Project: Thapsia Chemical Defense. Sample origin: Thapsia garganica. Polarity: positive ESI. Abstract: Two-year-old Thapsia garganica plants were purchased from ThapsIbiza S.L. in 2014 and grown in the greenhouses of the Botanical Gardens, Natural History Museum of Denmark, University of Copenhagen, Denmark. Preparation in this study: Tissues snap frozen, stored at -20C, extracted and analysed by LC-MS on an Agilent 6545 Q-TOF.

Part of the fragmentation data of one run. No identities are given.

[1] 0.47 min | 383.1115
40.9611/1.00, 203.0535/0.64, 143.0183/0.55, 173.0206/0.10, 203.0983/0.04, 143.0765/0.02, 360.0234/0.02

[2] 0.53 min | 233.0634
82.9978/1.00, 98.9737/0.46, 131.0494/0.29, 83.0140/0.14, 184.1481/0.07, 83.0398/0.05, 99.0036/0.03, 99.0346/0.03

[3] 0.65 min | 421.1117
421.1104/1.00, 231.0160/0.15, 350.1467/0.14, 389.1315/0.13, 316.0991/0.13, 277.0581/0.12, 200.0425/0.09, 249.0274/0.09, 158.9963/0.08, 217.0445/0.07

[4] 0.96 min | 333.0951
333.0954/1.00, 135.1146/0.07, 136.0487/0.07, 273.9991/0.07, 315.1291/0.06, 133.0993/0.06, 251.1751/0.05, 315.0956/0.05, 230.1170/0.04, 109.0997/0.04

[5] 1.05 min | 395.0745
155.0009/1.00, 181.9656/0.99, 233.0109/0.69, 87.0059/0.59, 147.0426/0.51, 201.0040/0.51, 198.0773/0.49, 70.9786/0.48, 167.0869/0.48, 230.9948/0.48

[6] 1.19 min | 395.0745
395.0747/1.00, 152.0722/0.16, 317.1466/0.12, 190.1303/0.09, 272.0925/0.05, 354.1194/0.04, 201.0653/0.02, 372.1857/0.02, 177.0545/0.02, 152.1268/0.01

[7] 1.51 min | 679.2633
679.2612/1.00, 436.1504/0.37, 484.1713/0.31, 424.1497/0.20, 216.1263/0.14, 301.0834/0.13, 315.0976/0.12, 136.0754/0.12, 607.2416/0.09, 589.2306/0.08

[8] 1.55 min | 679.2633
679.2601/1.00, 436.1497/0.35, 484.1727/0.31, 313.0818/0.20, 424.1532/0.19, 216.1255/0.16, 136.0747/0.16, 271.0685/0.14, 398.1725/0.12, 301.0807/0.12

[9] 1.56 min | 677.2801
513.1755/1.00, 555.1884/0.66, 572.1885/0.57, 523.1614/0.47, 267.0753/0.45, 492.1770/0.45, 388.1282/0.40, 138.0903/0.38, 510.1868/0.35, 541.2064/0.31

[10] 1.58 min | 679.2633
313.0823/1.00, 679.2613/0.97, 436.1492/0.78, 315.0970/0.66, 136.0756/0.55, 301.0813/0.39, 619.2269/0.29, 557.1895/0.28, 122.0592/0.27, 484.1719/0.23

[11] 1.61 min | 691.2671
691.2611/1.00, 660.2427/0.57, 513.1772/0.42, 673.2510/0.31, 659.2354/0.29, 600.2216/0.19, 614.2378/0.15, 555.1878/0.14, 527.1929/0.11, 601.2285/0.11

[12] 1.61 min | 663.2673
315.0968/1.00, 663.2652/0.77, 313.0825/0.73, 303.0971/0.41, 438.1651/0.30, 406.1395/0.26, 136.0745/0.25, 378.1432/0.25, 621.2430/0.23, 561.2156/0.20
